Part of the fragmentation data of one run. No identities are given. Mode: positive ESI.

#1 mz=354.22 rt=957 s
peak_mz | Intensity
114.0774 | 3
147.9032 | 6
171.1300 | 3
193.1544 | 61
195.2090 | 5
208.1374 | 32
221.0869 | 11
222.2738 | 4
223.1400 | 8
238.1154 | 5
238.8041 | 9
240.1508 | 8
252.1145 | 5
269.1940 | 4
270.1837 | 17
308.2295 | 3
322.2567 | 9
336.0671 | 100

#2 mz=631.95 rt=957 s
peak_mz | Intensity
224.8015 | 21
274.1419 | 31
306.1941 | 51
344.2357 | 27
360.4129 | 30
376.0827 | 100
393.9834 | 25
432.0137 | 41
480.3991 | 22
516.5104 | 26
526.2043 | 41
531.6198 | 56
559.2996 | 25
563.9393 | 29
584.8400 | 21
607.8461 | 66
613.1626 | 85
614.6647 | 40

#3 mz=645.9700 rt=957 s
peak_mz | Intensity
193.0306 | 37
194.0574 | 58
376.3367 | 40
377.3936 | 65
390.8085 | 46
394.1790 | 45
447.8203 | 86
472.9027 | 41
474.4246 | 100
498.8119 | 44
502.2901 | 33
529.5823 | 55
543.2101 | 39
573.4390 | 50
597.8457 | 30
602.4138 | 48
627.1508 | 57
628.2294 | 89

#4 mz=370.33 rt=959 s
peak_mz | Intensity
152.0600 | 2
160.0712 | 3
170.0486 | 19
193.1775 | 3
198.1554 | 100
216.0287 | 72
314.3530 | 1
323.9824 | 37
336.1155 | 3
352.1127 | 22

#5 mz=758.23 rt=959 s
peak_mz | Intensity
266.7039 | 20
372.2048 | 29
373.7616 | 18
400.3277 | 21
404.2552 | 22
415.9319 | 45
464.4830 | 43
483.7329 | 37
576.2042 | 23
594.7418 | 25
595.3869 | 73
611.1923 | 100
621.2424 | 33
627.6542 | 19
642.2103 | 21
644.8931 | 25
739.2618 | 21
740.3799 | 31

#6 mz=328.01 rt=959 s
peak_mz | Intensity
99.0182 | 14
146.9957 | 19
153.1484 | 28
200.2430 | 18
228.2809 | 23
233.2296 | 100
235.2663 | 14
239.2526 | 24
245.9004 | 29
250.8764 | 45
254.8468 | 93
263.0572 | 40
283.0525 | 16
284.9809 | 52
300.1375 | 16
308.8057 | 94
309.7596 | 20
310.3725 | 74

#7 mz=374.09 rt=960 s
peak_mz | Intensity
116.0757 | 15
138.1783 | 20
192.1210 | 7
193.2107 | 23
194.1123 | 13
200.0300 | 14
226.2010 | 24
259.1118 | 100
277.1423 | 22
326.3364 | 9
331.2312 | 9
332.2074 | 17
336.1468 | 36
337.2483 | 11
339.2852 | 7
340.2017 | 31
355.0717 | 15
356.1981 | 41

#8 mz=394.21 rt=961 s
peak_mz | Intensity
138.0480 | 12
139.0648 | 3
192.9109 | 19
194.1805 | 3
210.7549 | 2
244.2564 | 2
261.2126 | 4
274.1690 | 3
276.9332 | 3
278.0681 | 33
279.2744 | 5
292.1404 | 100
296.1642 | 8
358.2151 | 15
359.2729 | 12
360.2758 | 2
376.1444 | 95
377.1040 | 3

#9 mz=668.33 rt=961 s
peak_mz | Intensity
363.0593 | 2
425.3836 | 4
462.4750 | 8
497.2927 | 39
504.2169 | 3
509.2670 | 19
511.4571 | 3
522.3187 | 100
523.3656 | 4
524.0272 | 1
553.3007 | 6
571.3765 | 54
572.3595 | 5
577.2261 | 1
608.2711 | 47
609.5064 | 3
649.1344 | 2
650.2877 | 16

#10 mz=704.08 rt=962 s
peak_mz | Intensity
302.3320 | 37
334.3989 | 51
350.1222 | 55
370.2130 | 65
378.2948 | 72
481.5318 | 28
533.2484 | 55
569.4607 | 84
598.4653 | 46
608.2429 | 27
611.1768 | 58
618.4406 | 46
620.9275 | 54
640.4387 | 31
667.2695 | 63
668.0244 | 36
684.9536 | 30
685.6768 | 100

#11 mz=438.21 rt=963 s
peak_mz | Intensity
248.9344 | 1
266.9966 | 3
305.0792 | 4
323.0408 | 27
331.8825 | 2
364.0491 | 26
364.9600 | 4
370.1606 | 2
392.1046 | 100
402.2983 | 2
420.3403 | 39

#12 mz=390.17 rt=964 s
peak_mz | Intensity
116.1198 | 41
133.0176 | 3
152.1411 | 4
154.0150 | 8
182.2099 | 2
193.1897 | 6
200.0210 | 31
201.2225 | 4
207.9785 | 3
257.2686 | 2
262.1047 | 7
278.0565 | 3
302.1357 | 5
336.0034 | 6
354.1034 | 9
355.1951 | 8
356.2662 | 4
372.2908 | 100

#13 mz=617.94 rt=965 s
peak_mz | Intensity
414.3486 | 26
435.2267 | 11
445.7862 | 18
446.5378 | 30
458.3380 | 13
464.2665 | 10
484.3567 | 11
487.6882 | 13
501.5908 | 16
506.3408 | 21
515.3644 | 12
520.3009 | 12
528.2843 | 49
530.1476 | 100
533.1332 | 12
546.1544 | 17
599.0483 | 20
600.1747 | 19

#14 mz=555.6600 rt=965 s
peak_mz | Intensity
300.2459 | 16
334.2652 | 18
368.9033 | 17
380.7281 | 32
394.4404 | 33
395.2944 | 97
398.3600 | 18
409.3234 | 29
424.1266 | 26
426.7607 | 16
484.4805 | 17
504.3223 | 46
519.2004 | 23
522.2450 | 38
534.1116 | 36
537.1662 | 100
538.1827 | 43
544.5759 | 23

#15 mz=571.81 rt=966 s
peak_mz | Intensity
315.2746 | 34
321.0044 | 73
323.9124 | 34
352.8357 | 35
372.1718 | 35
373.1594 | 37
424.6603 | 74
425.3742 | 95
426.0607 | 32
435.1032 | 55
436.2091 | 49
457.2671 | 90
477.8168 | 35
525.2043 | 96
526.2899 | 74
536.0184 | 100
539.2089 | 32
553.1832 | 92

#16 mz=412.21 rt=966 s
peak_mz | Intensity
138.0743 | 18
155.1292 | 3
208.0915 | 3
210.1704 | 8
211.0062 | 3
222.1636 | 3
230.0893 | 90
295.0579 | 27
296.1331 | 9
297.1899 | 4
310.2905 | 2
314.0578 | 2
315.1526 | 9
354.2826 | 3
358.2693 | 19
376.1405 | 100
393.3552 | 10
394.1356 | 64

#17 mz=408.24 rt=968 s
peak_mz | Intensity
150.0563 | 6
152.1516 | 9
200.1315 | 3
207.0320 | 26
208.0033 | 11
262.2281 | 6
276.2183 | 2
280.1334 | 3
282.3060 | 2
292.0881 | 100
306.0633 | 11
336.2058 | 2
350.1533 | 2
372.2369 | 5
373.0924 | 9
374.3518 | 2
390.2080 | 40
391.1016 | 9

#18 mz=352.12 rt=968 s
peak_mz | Intensity
114.0399 | 24
116.1445 | 43
130.1463 | 22
154.0626 | 10
181.1642 | 8
182.1603 | 14
205.2309 | 13
219.2638 | 14
223.0819 | 37
224.1924 | 12
237.0848 | 45
264.2895 | 10
292.1434 | 36
305.3224 | 9
306.1996 | 46
320.0610 | 44
333.2346 | 55
334.1804 | 100

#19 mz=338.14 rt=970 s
peak_mz | Intensity
114.0487 | 100
116.0593 | 8
131.9893 | 1
170.1407 | 1
179.1445 | 2
189.1040 | 5
193.1545 | 2
194.1216 | 4
207.1639 | 9
223.1066 | 1
274.2269 | 7
291.0582 | 2
292.0957 | 20
320.1059 | 39

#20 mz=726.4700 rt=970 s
peak_mz | Intensity
400.2486 | 5
401.2543 | 1
466.4456 | 1
562.4147 | 1
580.4084 | 100
581.3843 | 19
594.5836 | 1
612.3219 | 32
613.4336 | 6
690.3233 | 1
707.0557 | 2
708.4344 | 2

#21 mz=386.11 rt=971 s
peak_mz | Intensity
128.1387 | 18
181.8499 | 34
198.2034 | 8
212.0079 | 4
224.1145 | 5
239.1488 | 4
240.0048 | 6
241.0423 | 6
252.1118 | 6
270.0408 | 5
295.8044 | 38
302.1529 | 14
312.0978 | 3
333.7698 | 5
350.3918 | 5
352.0483 | 100
368.1797 | 64
377.9511 | 6

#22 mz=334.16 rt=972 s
peak_mz | Intensity
114.1110 | 3
116.0724 | 8
123.0898 | 7
163.1843 | 4
191.1175 | 92
193.1538 | 100
219.2200 | 25
288.1262 | 12
316.2161 | 3

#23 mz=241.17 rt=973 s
peak_mz | Intensity
116.1135 | 13
123.0859 | 20
123.8827 | 7
157.1261 | 22
166.9908 | 10
173.2184 | 5
181.0501 | 31
187.0104 | 23
195.1318 | 10
222.9337 | 100

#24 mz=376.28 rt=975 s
peak_mz | Intensity
138.0274 | 9
164.9341 | 1
186.1481 | 4
192.1684 | 3
194.1060 | 11
203.9818 | 4
219.9413 | 3
244.1053 | 3
248.0218 | 100
249.0372 | 6
261.1602 | 6
262.9122 | 1
279.1246 | 53
280.3093 | 2
313.9744 | 3
332.2904 | 2
358.3160 | 32
366.4483 | 3

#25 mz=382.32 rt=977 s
peak_mz | Intensity
155.1944 | 10
160.1917 | 32
226.1189 | 36
240.0509 | 24
256.1939 | 16
270.2439 | 12
293.2805 | 11
303.2639 | 16
308.3151 | 31
319.3332 | 26
320.1447 | 31
342.6509 | 16
344.1244 | 40
347.9473 | 16
359.9896 | 17
364.1121 | 100
365.3192 | 19
372.9113 | 29

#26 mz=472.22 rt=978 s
peak_mz | Intensity
168.1428 | 2
325.1088 | 2
417.7570 | 2
436.2774 | 62
453.7470 | 18
454.3527 | 100

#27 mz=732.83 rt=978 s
peak_mz | Intensity
360.2246 | 18
376.2495 | 52
377.2861 | 100
379.1024 | 31
386.9500 | 14
396.2238 | 28
398.3206 | 43
417.0238 | 17
533.3243 | 16
538.1708 | 18
634.6992 | 14
644.2867 | 19
645.1789 | 20
658.0616 | 23
696.0386 | 21
713.8937 | 44
714.8463 | 28
715.6171 | 13

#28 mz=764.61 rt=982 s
peak_mz | Intensity
318.7689 | 24
349.9754 | 25
359.3055 | 25
363.9535 | 28
376.1727 | 26
392.0633 | 41
394.3989 | 44
408.1172 | 43
410.2836 | 100
500.3788 | 29
545.3233 | 23
547.0273 | 24
692.4331 | 25
699.3672 | 54
717.4237 | 56
718.3224 | 67
745.1008 | 46
747.3364 | 24

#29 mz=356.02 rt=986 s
peak_mz | Intensity
114.0117 | 100
115.0187 | 38
116.0868 | 15
182.9717 | 12
193.1875 | 10
194.1597 | 25
195.2190 | 9
208.0720 | 11
209.0653 | 11
223.1633 | 14
224.0589 | 11
226.2090 | 10
227.0869 | 14
228.1426 | 8
229.1271 | 11
321.2171 | 38
337.2206 | 36
338.2359 | 15

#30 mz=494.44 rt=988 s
peak_mz | Intensity
194.1155 | 14
323.2263 | 12
335.1335 | 10
361.2672 | 9
379.2816 | 16
380.4126 | 2
397.2703 | 100
398.3068 | 9
432.1494 | 1
458.1736 | 1
461.9623 | 1
475.2648 | 1
476.3918 | 65
477.4510 | 7

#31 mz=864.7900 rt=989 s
peak_mz | Intensity
472.8962 | 14
479.7055 | 22
509.9379 | 29
538.1766 | 19
617.9362 | 27
664.0280 | 10
684.5437 | 27
700.4733 | 16
702.4386 | 10
762.5376 | 32
763.8328 | 11
764.4789 | 100
765.5150 | 69
817.9760 | 9
820.2854 | 20
828.0657 | 11
829.2579 | 8
846.2754 | 39

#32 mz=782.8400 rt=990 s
peak_mz | Intensity
293.0746 | 5
337.2735 | 5
410.6711 | 10
522.5786 | 7
523.4136 | 6
526.2012 | 7
542.6420 | 12
578.5804 | 8
595.3444 | 16
623.4381 | 6
636.3400 | 37
637.4352 | 9
699.5377 | 5
714.2710 | 9
723.6985 | 7
735.9739 | 9
747.9824 | 100
764.5629 | 7

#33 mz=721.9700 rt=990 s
peak_mz | Intensity
264.1704 | 14
323.2820 | 9
350.0337 | 9
366.3334 | 10
368.2573 | 17
376.4285 | 7
405.1920 | 11
421.4118 | 24
422.4356 | 20
423.2167 | 16
440.2401 | 8
566.1294 | 13
650.0053 | 21
657.6791 | 11
684.9270 | 11
685.6805 | 9
703.0911 | 100
704.4624 | 19

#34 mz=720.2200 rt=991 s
peak_mz | Intensity
262.9157 | 9
291.7632 | 6
378.0940 | 6
398.0377 | 10
422.1353 | 36
440.3721 | 18
487.3293 | 7
604.3633 | 8
606.5094 | 10
615.5499 | 7
655.5590 | 14
663.2961 | 6
682.8872 | 12
683.5142 | 6
684.2120 | 29
691.9766 | 6
697.8953 | 7
702.2067 | 100

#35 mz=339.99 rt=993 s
peak_mz | Intensity
109.8645 | 3
114.1064 | 100
115.0811 | 44
116.1538 | 26
117.0650 | 6
122.9464 | 3
134.1236 | 4
194.0637 | 3
207.1474 | 10
210.1286 | 4
211.1024 | 7
275.2553 | 12
276.1339 | 7
293.1933 | 57
294.2389 | 60
306.2242 | 3
321.1149 | 81
322.2475 | 36

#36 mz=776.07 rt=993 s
peak_mz | Intensity
358.8420 | 72
372.2645 | 41
376.4196 | 29
378.3272 | 51
390.4537 | 56
394.0493 | 60
421.9934 | 44
436.1794 | 100
505.3962 | 32
521.5104 | 44
538.1241 | 26
606.3160 | 59
607.6530 | 28
661.0575 | 31
684.1101 | 37
729.4296 | 28
736.7511 | 34
757.3088 | 85

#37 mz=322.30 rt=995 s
peak_mz | Intensity
95.0293 | 4
109.1456 | 4
114.0856 | 11
116.0569 | 100
119.1176 | 5
123.1436 | 4
133.1581 | 5
137.0466 | 3
149.1704 | 3
151.1005 | 2
161.0923 | 2
179.1269 | 13
189.1530 | 20
207.0798 | 17
210.2384 | 4
226.1771 | 2
266.2300 | 4
276.2010 | 17

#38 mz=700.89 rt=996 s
peak_mz | Intensity
346.3567 | 24
360.8251 | 42
362.4465 | 17
363.3584 | 27
365.0004 | 19
415.0542 | 22
476.9425 | 33
552.2812 | 15
554.1740 | 72
554.8766 | 33
572.4127 | 57
584.6644 | 24
586.1588 | 52
609.1254 | 46
628.5020 | 24
681.6226 | 83
682.7980 | 100
686.1191 | 80

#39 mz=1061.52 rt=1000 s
peak_mz | Intensity
553.2939 | 5
558.1045 | 6
666.0880 | 3
672.2865 | 5
701.3833 | 2
703.5150 | 10
719.1769 | 12
720.4700 | 31
721.3073 | 100
722.5464 | 3
793.2388 | 3
892.8925 | 2
981.6963 | 5
1024.9868 | 2
1042.6917 | 3

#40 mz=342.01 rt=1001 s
peak_mz | Intensity
180.2034 | 15
212.9651 | 8
228.9798 | 12
262.3084 | 9
264.2393 | 3
281.2920 | 8
294.2245 | 4
294.9329 | 5
298.6895 | 11
322.3366 | 100

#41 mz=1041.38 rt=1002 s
peak_mz | Intensity
533.2478 | 12
670.2559 | 5
701.1169 | 100
1022.0592 | 40

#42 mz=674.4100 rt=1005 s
peak_mz | Intensity
313.2670 | 8
400.3231 | 4
412.1919 | 11
415.9554 | 22
420.2849 | 21
560.3087 | 3
620.2146 | 15
627.4821 | 5
637.9659 | 27
656.2678 | 100
657.2915 | 3

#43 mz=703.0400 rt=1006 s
peak_mz | Intensity
344.2402 | 15
345.3094 | 14
362.1456 | 100
363.2267 | 92

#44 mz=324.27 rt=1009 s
peak_mz | Intensity
109.0349 | 6
114.0805 | 9
116.0453 | 100
117.0894 | 62
118.0900 | 28
133.0241 | 5
149.1115 | 6
179.0974 | 8
180.1163 | 9
181.1755 | 7
189.1133 | 14
190.1317 | 17
191.0899 | 14
207.1357 | 8
208.1802 | 20
209.1508 | 14
277.2744 | 9
278.3328 | 19

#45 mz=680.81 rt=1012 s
peak_mz | Intensity
282.1089 | 6
351.2333 | 8
360.2206 | 100
360.8474 | 6
372.3749 | 26
373.4500 | 31
374.2734 | 15
377.1732 | 94
393.1691 | 12
400.3318 | 7
480.4190 | 11
511.5663 | 8
566.1909 | 11
583.7791 | 24
637.2385 | 13
648.4623 | 19
662.3868 | 8
663.4814 | 30

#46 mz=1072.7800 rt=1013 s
peak_mz | Intensity
392.8343 | 17
696.6085 | 3
697.2335 | 66
715.1315 | 14
733.1849 | 100
858.3671 | 8
864.7739 | 24
948.4174 | 13
1053.3645 | 15

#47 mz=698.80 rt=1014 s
peak_mz | Intensity
376.3326 | 9
395.8820 | 16
402.2260 | 9
488.2086 | 10
491.9117 | 12
510.3869 | 13
531.3016 | 88
544.3286 | 9
552.3409 | 47
553.2366 | 17
557.6871 | 13
598.3926 | 22
599.2627 | 8
641.1591 | 9
654.4402 | 38
655.2096 | 14
681.2357 | 100
681.8657 | 11

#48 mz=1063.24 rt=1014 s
peak_mz | Intensity
402.0016 | 3
495.3518 | 7
552.1659 | 4
554.1892 | 7
555.3378 | 18
625.1794 | 6
675.0803 | 3
702.9338 | 2
720.6352 | 10
722.0875 | 44
722.9523 | 100
740.2722 | 6
855.1730 | 8
894.7056 | 5
1044.2018 | 9

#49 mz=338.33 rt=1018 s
peak_mz | Intensity
114.1086 | 5
116.0367 | 100
169.9512 | 8
177.0963 | 2
179.1458 | 2
198.1530 | 19
205.0251 | 2
210.2685 | 1
216.0781 | 3
223.2673 | 10
240.1280 | 7
252.2699 | 2
291.3212 | 16
292.0852 | 97
320.1139 | 69

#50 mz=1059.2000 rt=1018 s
peak_mz | Intensity
494.3560 | 2
533.2654 | 3
549.0513 | 11
550.0861 | 4
681.3114 | 3
683.5637 | 9
699.7139 | 15
700.3506 | 3
717.0846 | 33
718.1465 | 100
719.1301 | 70
1041.4799 | 2

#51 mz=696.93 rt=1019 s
peak_mz | Intensity
233.0284 | 18
360.2496 | 86
361.1103 | 16
375.0354 | 12
376.2524 | 100
380.1341 | 20
393.4742 | 23
475.3862 | 40
491.1460 | 49
581.4833 | 12
596.2529 | 48
609.1755 | 13
619.5676 | 15
624.5144 | 31
652.4755 | 16
653.3971 | 27
678.3661 | 67
680.4922 | 20

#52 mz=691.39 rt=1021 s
peak_mz | Intensity
350.1518 | 29
352.1861 | 22
362.3636 | 24
363.1431 | 60
374.4524 | 12
396.3831 | 19
422.0752 | 14
459.1916 | 17
491.3395 | 11
540.3312 | 10
541.2869 | 14
576.4937 | 30
577.2946 | 26
616.7537 | 15
642.6497 | 27
647.1406 | 34
672.0295 | 17
673.3551 | 100

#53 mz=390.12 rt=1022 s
peak_mz | Intensity
114.0355 | 5
116.0447 | 22
152.1570 | 3
193.1600 | 67
200.0653 | 33
221.0478 | 3
228.0829 | 3
239.0542 | 3
258.1721 | 100
264.1438 | 3
275.0806 | 7
275.9637 | 16
290.0190 | 5
292.0621 | 10
326.3057 | 3
336.0760 | 40
344.1724 | 11
372.1464 | 45

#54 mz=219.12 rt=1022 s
peak_mz | Intensity
88.9562 | 71
95.0599 | 12
96.8897 | 1
100.9937 | 13
107.0265 | 18
111.0650 | 4
135.1519 | 35
136.9738 | 2
139.1566 | 6
145.1413 | 100
149.1255 | 46
151.1671 | 3
159.1881 | 6
163.0556 | 87
177.1289 | 3
188.1862 | 2
201.1660 | 6
203.1816 | 31

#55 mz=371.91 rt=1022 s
peak_mz | Intensity
116.0859 | 16
133.0589 | 54
144.0183 | 8
183.1727 | 7
194.2008 | 10
197.8517 | 7
198.9850 | 11
217.1970 | 8
275.0640 | 25
298.8512 | 9
308.2653 | 11
319.9918 | 12
329.0312 | 12
335.1838 | 35
336.2598 | 74
336.8764 | 11
353.1364 | 100
354.0854 | 10

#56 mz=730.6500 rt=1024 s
peak_mz | Intensity
360.1609 | 100
361.2997 | 96
362.3055 | 11
390.3049 | 19
391.1710 | 33
392.0305 | 73
393.0130 | 93
507.0631 | 31
508.2192 | 18
509.1962 | 36
530.4797 | 22
544.0699 | 13
561.2634 | 15
562.0302 | 33
632.4243 | 11
685.2535 | 12
697.3583 | 23
712.5044 | 33

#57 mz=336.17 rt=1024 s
peak_mz | Intensity
113.0551 | 2
125.1179 | 5
127.9637 | 2
130.1483 | 10
164.9960 | 2
193.1113 | 100
206.9840 | 14
222.1687 | 11
224.1879 | 7
224.9646 | 4
228.1420 | 3
264.1442 | 4
272.1646 | 2
280.2330 | 9
290.1246 | 34
292.1273 | 6
308.2632 | 5
318.3760 | 3

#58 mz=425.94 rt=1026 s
peak_mz | Intensity
170.9948 | 27
173.1793 | 39
210.9722 | 34
250.0791 | 26
258.0589 | 47
310.1431 | 28
323.3472 | 26
379.3458 | 53
380.4701 | 58
381.1972 | 37
387.3657 | 31
390.3392 | 52
395.8927 | 48
397.9783 | 37
407.0392 | 26
407.9068 | 100
412.2428 | 41
422.8345 | 50

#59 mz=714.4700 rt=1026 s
peak_mz | Intensity
263.2998 | 19
360.3433 | 100
361.3544 | 56
374.3019 | 32
376.9650 | 10
474.4646 | 29
489.2164 | 20
491.0974 | 29
519.4938 | 11
545.3134 | 13
568.3386 | 40
601.4008 | 11
612.2375 | 12
670.2496 | 10
671.6019 | 10
695.6371 | 37
696.4858 | 41
697.2131 | 13

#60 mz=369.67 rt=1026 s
peak_mz | Intensity
129.1669 | 13
159.8967 | 15
193.1957 | 43
209.1975 | 28
219.8363 | 11
221.9506 | 23
224.8430 | 28
227.1043 | 73
237.2106 | 55
267.2115 | 25
320.1202 | 48
323.9250 | 100
327.2870 | 47
333.6691 | 23
339.2977 | 16
351.3344 | 97
352.2428 | 15
353.0731 | 21

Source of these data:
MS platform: LTQ Advantage Max spectrometer
Run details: run type: standard; method: LTQ Advantage Max
Study: Cyanobacteria, secondary metabolites
